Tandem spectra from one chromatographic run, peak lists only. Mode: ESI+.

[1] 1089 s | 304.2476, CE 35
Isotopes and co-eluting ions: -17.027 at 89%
#mass	RA (%)
286.9868	100
286.2560	68
262.9320	27
258.0109	9
199.1147	7
263.9256	4
258.8878	3
280.8867	3
227.1158	2

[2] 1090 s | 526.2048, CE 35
#mass	RA (%)
467.3083	100
526.2023	92
507.8522	61
287.2770	41
485.1511	32
496.0120	29
480.7238	26

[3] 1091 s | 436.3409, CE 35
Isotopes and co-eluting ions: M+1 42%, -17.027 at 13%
#mass	RA (%)
390.9106	100
148.9188	3

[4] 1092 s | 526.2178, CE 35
#mass	RA (%)
467.0435	100
505.9938	61
374.8472	56
427.9825	41
508.8579	41
462.2556	37
460.8926	37
479.9968	37
454.8743	34
433.2198	30

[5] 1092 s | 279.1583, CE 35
#mass	RA (%)
204.8473	100
148.9032	19
261.0208	15
237.9639	11
167.0127	8
232.9219	6
237.1521	5
243.2078	4
201.1449	4
175.2143	3
221.2224	2
258.8510	2

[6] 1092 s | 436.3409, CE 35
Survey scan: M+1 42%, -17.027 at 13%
#mass	RA (%)
392.0057	100
390.9026	18
395.8889	2
393.8108	2
359.2298	2

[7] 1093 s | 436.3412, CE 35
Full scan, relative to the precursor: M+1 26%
#mass	RA (%)
390.9701	100
148.8817	3

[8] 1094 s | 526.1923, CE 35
#mass	RA (%)
507.9004	100
480.7209	88
324.8733	52
517.2797	49
481.9050	47
466.7107	42
445.9920	35
484.7319	32
509.8849	29
503.2231	18

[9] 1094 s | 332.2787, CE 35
#mass	RA (%)
313.9605	100
290.9323	14
255.9822	13
141.0288	10
269.1515	10
323.2783	9
278.8139	7
314.9999	6
296.8737	6
317.0082	5
286.9324	5
150.1801	5
267.9391	5
300.9630	4

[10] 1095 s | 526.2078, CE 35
#mass	RA (%)
507.7302	100
482.5789	68
413.9273	50
502.3353	39
412.1487	37
477.3309	32

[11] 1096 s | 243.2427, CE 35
#mass	RA (%)
198.0954	100
225.1329	51
201.9591	21
200.9612	18
197.0980	10
152.8271	7
207.2022	7
182.9519	6
225.9401	5
122.8617	4
226.9046	4
215.1404	3
159.1655	3
95.1271	3

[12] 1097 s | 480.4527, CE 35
#mass	RA (%)
463.8398	100
438.7853	72
447.9096	63
452.0242	55
392.8770	44
463.2026	36
435.0484	32
423.3432	29
367.0919	24
401.2656	23
195.9112	22
434.2494	18
182.2249	18

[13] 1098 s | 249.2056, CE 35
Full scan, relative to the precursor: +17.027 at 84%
#mass	RA (%)
173.0000	100
115.0573	29
116.9559	12
230.9997	10
174.9103	9
100.9840	5
193.1154	3

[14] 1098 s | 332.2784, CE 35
#mass	RA (%)
313.9225	100
313.2043	48
286.7632	32
258.0457	21
268.9658	19
297.1349	16
172.8559	14
256.2690	14
254.9095	14
221.2052	13
293.7808	10
123.0910	9
308.8998	9
290.7305	7

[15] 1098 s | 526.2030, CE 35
#mass	RA (%)
507.7404	100
481.8187	92
425.1201	44
454.4603	37
464.4313	33
479.9395	28
486.0026	25
508.9536	21

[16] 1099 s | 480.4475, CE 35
#mass	RA (%)
438.8276	100
462.7713	94
435.0553	76
259.2920	52
461.3511	46
452.8896	45
383.0617	28
408.8303	20
462.0435	16

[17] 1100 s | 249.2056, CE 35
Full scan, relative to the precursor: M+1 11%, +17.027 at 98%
#mass	RA (%)
173.0893	100
231.0170	16
116.9960	13
175.1173	8
100.9516	6
192.9972	3
133.0128	3
158.9382	3

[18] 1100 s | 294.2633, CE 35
#mass	RA (%)
249.0284	100
275.8522	3
252.9234	2

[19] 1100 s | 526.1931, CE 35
#mass	RA (%)
485.0648	100
523.8227	76
508.8439	66
490.5059	60
486.1059	58
461.9480	53
301.8699	34
515.3365	32
507.4292	26
445.6779	24
466.8829	20
492.8276	18

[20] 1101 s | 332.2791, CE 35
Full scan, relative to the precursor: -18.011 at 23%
#mass	RA (%)
313.9928	100
291.1147	24
269.2880	15
286.7694	12
140.9710	9
229.2201	8
291.9789	7
303.2174	7
205.0636	7
251.1318	6
330.2215	6
210.9494	5
137.1584	5
306.8091	4

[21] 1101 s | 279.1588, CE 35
#mass	RA (%)
204.8867	100
149.0449	37
261.0588	19
167.0553	13
204.0658	9
250.9847	4
233.0739	4
223.0949	3
161.1919	2
187.2108	2
201.1013	2

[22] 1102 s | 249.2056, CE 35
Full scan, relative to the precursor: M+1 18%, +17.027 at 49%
#mass	RA (%)
173.0220	100
114.9416	26
231.0284	14
116.9403	13
174.9283	9
100.9244	5
193.1194	4
203.1027	3

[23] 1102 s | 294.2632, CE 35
#mass	RA (%)
249.0970	100
276.0215	3

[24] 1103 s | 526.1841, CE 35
#mass	RA (%)
507.8942	100
433.2663	67
452.4700	67
438.1901	40
490.6766	33
467.9291	30
484.9344	30
524.6725	27
480.7354	27

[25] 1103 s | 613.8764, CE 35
#mass	RA (%)
527.9263	100
550.2478	88
358.2828	74
282.1170	71
595.7475	63
578.3232	52
585.3300	29

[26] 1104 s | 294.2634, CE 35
#mass	RA (%)
249.0858	100
253.0557	3
275.9947	3

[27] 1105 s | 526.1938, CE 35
#mass	RA (%)
253.1963	100
373.9807	86
507.8279	68
344.2480	44
478.8154	36
479.7772	36
445.9393	32
484.9741	31
402.7737	30
508.7535	25
509.9515	17
284.3450	15
292.2023	15

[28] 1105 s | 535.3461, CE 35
#mass	RA (%)
519.3513	100
281.0508	34
267.0980	12
265.0195	4
298.6850	3

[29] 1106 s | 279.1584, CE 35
#mass	RA (%)
204.7680	100
148.9243	27
238.0037	16
261.0915	14
237.2351	7
233.0349	7
167.0028	5
222.9542	3

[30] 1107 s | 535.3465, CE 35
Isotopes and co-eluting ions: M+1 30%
#mass	RA (%)
519.1650	100
281.0547	54
267.0646	19
298.8468	5
265.0360	5
535.3494	4
298.2327	2

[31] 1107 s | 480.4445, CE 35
#mass	RA (%)
462.0812	100
439.4649	84
449.7520	59
460.7574	29
393.9277	26
420.8020	24
406.2159	24
353.9880	20
408.9697	18
433.9893	15

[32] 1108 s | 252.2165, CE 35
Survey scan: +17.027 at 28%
#mass	RA (%)
207.1438	100
234.0247	22
210.9757	18
151.0026	6
228.9289	4
193.2314	3
235.9705	3
174.9436	3
189.0785	2
224.2182	2

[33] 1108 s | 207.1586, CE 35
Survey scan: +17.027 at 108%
#mass	RA (%)
151.0312	100
133.0620	46
145.0567	27
88.9749	17
189.0750	11
191.1163	3
161.0235	2
123.1389	2
107.0162	2

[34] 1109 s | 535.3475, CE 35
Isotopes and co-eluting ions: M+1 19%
#mass	RA (%)
519.2203	100
281.1512	43
267.1975	8
264.9968	6
298.7526	4
282.9843	4
488.7124	3
249.0756	2
493.7176	2

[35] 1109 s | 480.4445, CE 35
#mass	RA (%)
433.9289	100
462.0460	76
461.4383	49
436.1416	41
456.9909	40
406.7141	28
398.9513	22
237.0229	21
285.0385	18
268.2154	18
421.3437	16
349.9922	13
435.2664	12

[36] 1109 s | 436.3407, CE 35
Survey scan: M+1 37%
#mass	RA (%)
392.1581	100
391.3381	25
396.0037	9
418.7085	3
148.9930	3

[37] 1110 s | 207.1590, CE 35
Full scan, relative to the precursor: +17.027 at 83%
#mass	RA (%)
151.0518	100
133.0210	52
145.0413	29
88.9795	22
189.1221	11
191.0478	3
107.0387	3
165.9716	3
101.0885	3

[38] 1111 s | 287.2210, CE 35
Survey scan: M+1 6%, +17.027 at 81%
#mass	RA (%)
224.9633	100
269.1513	86
199.1204	66
174.9554	53
271.0461	43
245.0159	34
223.0015	32
201.0668	30
230.9834	27
245.9843	27
111.0085	22
263.3119	21
270.0349	19
173.0547	16

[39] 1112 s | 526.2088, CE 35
#mass	RA (%)
487.9610	100
484.8464	77
438.3871	50
315.0525	43
436.4855	31
507.9518	29
509.1735	25

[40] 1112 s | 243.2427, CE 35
#mass	RA (%)
198.1264	100
225.1187	62
202.0321	22
200.9190	18
153.1758	7
227.0662	6
171.0818	6
172.9352	5
134.9522	4
180.9174	4
175.0253	3
187.1592	3
178.9266	3
141.8184	2

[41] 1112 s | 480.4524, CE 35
#mass	RA (%)
434.0732	100
464.5054	67
418.8875	52
369.0995	49
238.1819	45
434.9992	40
253.9343	39
308.1546	29
404.0883	23
300.0176	20
420.7952	17
299.0901	14
443.6905	12

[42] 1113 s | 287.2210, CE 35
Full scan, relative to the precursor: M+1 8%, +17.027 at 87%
#mass	RA (%)
269.1183	100
225.0105	56
175.0418	33
198.8849	29
250.9921	19
270.0017	19
259.2510	18
124.9780	18
244.9388	17
111.0523	17
161.1003	16
243.0876	15
186.9459	15
162.9617	13

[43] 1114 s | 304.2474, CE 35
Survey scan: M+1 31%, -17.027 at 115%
#mass	RA (%)
286.8288	100
285.9205	37
198.9823	19
262.8584	19
258.0839	5
218.9283	2
245.0786	2
280.9015	2

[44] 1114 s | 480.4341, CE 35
#mass	RA (%)
456.0652	100
461.9446	70
464.5116	69
463.0727	43
420.9083	29
460.1307	22

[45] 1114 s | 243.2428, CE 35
#mass	RA (%)
198.2115	100
225.2254	44
200.9792	24
201.9393	13
187.0307	6
183.1583	5
169.0972	5
159.1127	4
207.1158	4
226.1876	4
142.0019	3
186.1685	3
145.0571	3
141.1785	3

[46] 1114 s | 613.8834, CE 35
#mass	RA (%)
595.2817	100
567.4612	62
583.7794	31

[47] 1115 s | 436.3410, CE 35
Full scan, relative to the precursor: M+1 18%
#mass	RA (%)
390.9073	100
148.9832	4

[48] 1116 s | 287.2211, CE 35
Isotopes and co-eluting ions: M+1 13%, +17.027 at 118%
#mass	RA (%)
269.0819	100
270.8966	60
224.9604	52
222.9951	49
198.9456	45
174.8293	35
270.0040	34
121.0041	32
160.9009	29
187.0775	28
201.1572	26
124.9735	25
191.0439	22
188.9250	22

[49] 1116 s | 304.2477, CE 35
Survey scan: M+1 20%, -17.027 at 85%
#mass	RA (%)
286.9133	100
262.8749	19
286.0878	16
199.0133	10
263.8962	6
280.7804	5
258.9327	4
288.1196	2

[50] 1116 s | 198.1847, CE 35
#mass	RA (%)
82.9854	100
97.0101	84
121.0154	54
106.9944	48
81.0365	46
94.9621	42
68.9738	41
92.9461	37
99.9908	36
111.0026	32
128.0867	30
113.9948	24
71.9639	24
180.0751	21

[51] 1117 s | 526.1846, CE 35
#mass	RA (%)
507.8978	100
482.8171	88
466.9854	87
395.9653	87
480.7120	49
324.7249	37
509.1293	33
446.7974	29

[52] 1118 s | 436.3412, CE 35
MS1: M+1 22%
#mass	RA (%)
391.0720	100
148.9802	3
279.1766	3

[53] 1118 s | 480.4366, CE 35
#mass	RA (%)
451.1602	100
443.8719	83
457.2794	50
464.0326	44
383.0089	39
439.9577	36
401.1266	34
417.0043	32
461.9581	25
438.4756	18
278.0851	15

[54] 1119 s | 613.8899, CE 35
#mass	RA (%)
603.4993	100
354.7114	86
604.2917	59
358.8462	46

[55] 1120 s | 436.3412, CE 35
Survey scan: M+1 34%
#mass	RA (%)
391.1055	100
390.3214	8
149.1255	4
279.0975	3

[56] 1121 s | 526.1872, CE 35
#mass	RA (%)
467.2706	100
462.0090	76
443.9733	53
498.8058	30
481.0301	23
490.7468	21
507.4210	16
508.3750	16
463.2155	12

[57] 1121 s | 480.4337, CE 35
#mass	RA (%)
462.2811	100
430.2551	32
421.0708	29
439.0327	15
461.2163	11
462.9305	8
435.0546	8

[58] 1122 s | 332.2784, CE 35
#mass	RA (%)
313.8863	100
290.9480	37
314.8597	32
272.9384	13
289.0373	13
132.9422	11
286.8537	10
293.7455	7
258.2868	6
269.0832	6
286.0729	6
255.8305	5
302.7048	5
234.0302	5

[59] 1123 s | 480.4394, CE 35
#mass	RA (%)
451.6974	100
373.1369	64
386.7344	58
444.9684	43
441.7125	40
334.9296	36
406.9463	34
337.0455	33
264.2419	29
421.3603	29
429.1401	21
466.2841	16
460.4676	16

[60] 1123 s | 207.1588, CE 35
#mass	RA (%)
150.9248	100
133.0535	51
145.0238	31
88.9237	27
189.0965	13
191.1325	4
178.9493	3
100.9030	2
149.0822	2

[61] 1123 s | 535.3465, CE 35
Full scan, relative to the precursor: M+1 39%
#mass	RA (%)
520.2946	100
282.0262	37
281.1200	34
268.1930	14
267.0964	8
519.1912	7
423.9019	3
283.2213	2
299.8586	2

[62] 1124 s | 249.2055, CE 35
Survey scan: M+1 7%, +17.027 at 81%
#mass	RA (%)
173.0424	100
114.8546	34
174.9347	12
116.9771	12
230.9880	11
100.9675	6
123.0311	2

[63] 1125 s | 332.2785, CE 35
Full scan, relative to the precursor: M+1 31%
#mass	RA (%)
313.9330	100
290.8842	29
268.9514	18
254.2529	15
286.9829	12
314.8492	10
291.9990	7
242.9697	6
252.8960	6
256.0262	5
259.9422	4
199.0172	4
117.1251	4
260.8590	4

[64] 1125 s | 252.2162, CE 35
#mass	RA (%)
207.0045	100
234.0278	23
211.0399	16
196.0029	6
151.0576	5
235.1591	4
228.9949	3
237.1675	3
236.0937	3
205.9178	3
176.0372	2
217.1694	2

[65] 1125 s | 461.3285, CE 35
#mass	RA (%)
193.0531	100
207.0879	91
209.0044	28
191.0745	14
225.0775	14
210.8466	8
445.1067	4
432.8207	4
443.0383	4
419.8387	3
226.7539	2

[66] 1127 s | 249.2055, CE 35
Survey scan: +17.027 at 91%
#mass	RA (%)
173.1625	100
114.9071	37
116.8395	15
231.0070	14
100.9386	9
174.8017	9
202.9818	6
193.1190	4
159.0477	3
204.9658	2

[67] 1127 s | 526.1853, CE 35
#mass	RA (%)
485.1323	100
501.9597	58
466.7155	44
378.3156	29
414.3618	27
429.1462	19

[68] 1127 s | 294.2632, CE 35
#mass	RA (%)
249.0868	100
276.0845	3
253.0391	2

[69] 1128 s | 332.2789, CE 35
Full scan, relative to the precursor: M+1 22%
#mass	RA (%)
313.8104	100
314.8819	44
291.1311	27
191.1266	23
286.8960	19
297.0446	17
218.2690	17
196.9196	15
272.8000	14
304.9594	14
253.7853	11
213.2139	10
272.0442	9
237.0707	8

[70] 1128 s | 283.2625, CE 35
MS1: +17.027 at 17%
#mass	RA (%)
265.2024	100
247.2827	44
135.0776	21
95.0390	16
267.0950	14
108.9043	12
163.1426	10
149.0909	9
120.9882	8
191.1573	7
92.9912	7
177.2276	6
155.1687	6
237.2343	5

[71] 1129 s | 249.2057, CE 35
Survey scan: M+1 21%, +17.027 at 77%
#mass	RA (%)
173.0040	100
114.9644	31
116.8911	10
230.9628	9
174.9794	6
100.8969	6
202.9636	2
204.9423	2
193.0689	2

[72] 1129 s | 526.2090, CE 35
#mass	RA (%)
479.8682	100
490.4579	80
482.2796	76
509.1583	63
499.7335	59
467.1324	45
508.0988	41

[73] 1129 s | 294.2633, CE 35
#mass	RA (%)
249.0614	100
276.1062	4
173.1398	2
253.0553	2

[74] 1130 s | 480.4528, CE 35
#mass	RA (%)
461.9883	100
463.0423	71
438.4828	56
442.0594	26
434.6707	22
383.8611	12
433.9711	11

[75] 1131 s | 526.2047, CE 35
#mass	RA (%)
504.7365	100
342.0608	68
518.7907	40
508.1185	26
421.0909	25
508.9854	23
433.7206	20
428.0399	20
487.7437	11

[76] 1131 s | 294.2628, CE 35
#mass	RA (%)
249.0352	100
173.1681	2

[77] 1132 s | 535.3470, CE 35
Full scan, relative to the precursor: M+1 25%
#mass	RA (%)
519.3135	100
281.0905	42
267.0751	14
283.0262	3
298.8362	3
265.0815	3

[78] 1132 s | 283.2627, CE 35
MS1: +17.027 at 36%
#mass	RA (%)
265.1461	100
267.0114	20
109.0652	19
135.1045	19
95.0527	17
149.0541	11
265.8383	8
163.1341	8
121.0455	7
177.1415	7
165.1265	7
137.0166	6
107.0050	6
240.9892	6

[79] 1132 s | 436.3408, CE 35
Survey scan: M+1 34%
#mass	RA (%)
392.0439	100
391.1983	27
418.9826	7
279.0522	3
280.1067	3

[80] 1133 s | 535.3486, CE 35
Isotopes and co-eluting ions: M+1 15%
#mass	RA (%)
519.3690	100
281.0823	37
267.0206	13
518.7180	6
298.7604	6
265.1901	4

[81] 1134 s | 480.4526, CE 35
#mass	RA (%)
461.9213	100
450.7998	51
462.7829	35
438.9970	29
383.7438	28
436.7245	27
408.0062	26
416.8509	26

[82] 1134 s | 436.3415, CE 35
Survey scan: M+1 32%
#mass	RA (%)
392.1355	100
391.2093	28
280.1179	8
419.7897	4
407.2950	4
338.9305	3
429.2975	3
338.1883	3
260.2556	3
394.0695	2
148.9905	2

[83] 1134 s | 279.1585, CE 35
#mass	RA (%)
204.9330	100
148.8859	34
261.1935	25
237.8100	21
166.9578	15
233.1277	9
221.2182	4
243.1649	4
203.0407	4
197.0098	3
219.0593	3
251.2422	3
207.1882	2

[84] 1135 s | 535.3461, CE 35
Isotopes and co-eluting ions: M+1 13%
#mass	RA (%)
519.2310	100
281.0163	47
267.0405	14
298.6803	5
265.1456	2

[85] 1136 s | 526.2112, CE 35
#mass	RA (%)
507.9326	100
508.7095	27
484.7304	27
489.5796	27
453.7145	25
498.9769	22
480.3953	20
477.9146	11

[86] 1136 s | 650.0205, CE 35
#mass	RA (%)
603.4881	100
608.6561	95
633.1484	74

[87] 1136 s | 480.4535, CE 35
#mass	RA (%)
428.8885	100
461.9473	90
452.8200	73
400.2495	64
391.9701	54
435.1947	53
287.7607	52
389.8971	42
438.7398	42
443.5396	42
420.6725	38
444.6588	25

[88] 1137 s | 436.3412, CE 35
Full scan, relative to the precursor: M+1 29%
#mass	RA (%)
392.1157	100
391.3761	35
419.1477	6
420.9892	2
149.9897	2

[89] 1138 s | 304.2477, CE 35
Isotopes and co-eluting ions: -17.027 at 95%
#mass	RA (%)
286.8895	100
286.2497	51
262.8769	33
199.0376	22
280.9757	6
258.8104	5
257.9997	5
227.8143	4
288.1608	2

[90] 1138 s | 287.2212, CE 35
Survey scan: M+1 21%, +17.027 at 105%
#mass	RA (%)
269.0241	100
225.1102	56
174.9351	38
245.9521	35
173.1454	21
111.0636	19
199.1309	19
187.0877	19
271.0729	18
222.8358	14
124.8914	14
149.0077	14
229.2068	14
213.1077	12

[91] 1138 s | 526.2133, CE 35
#mass	RA (%)
480.7729	100
484.1310	89
479.7504	87
507.7380	65
506.2617	65
509.1656	61
492.1304	44
376.1005	34
408.0330	31
393.9312	25
446.0043	23

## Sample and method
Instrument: LTQ-FT (Thermo Fisher Scientific)
Sample: a blank or control run
Data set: LC-MS analysis of parsley
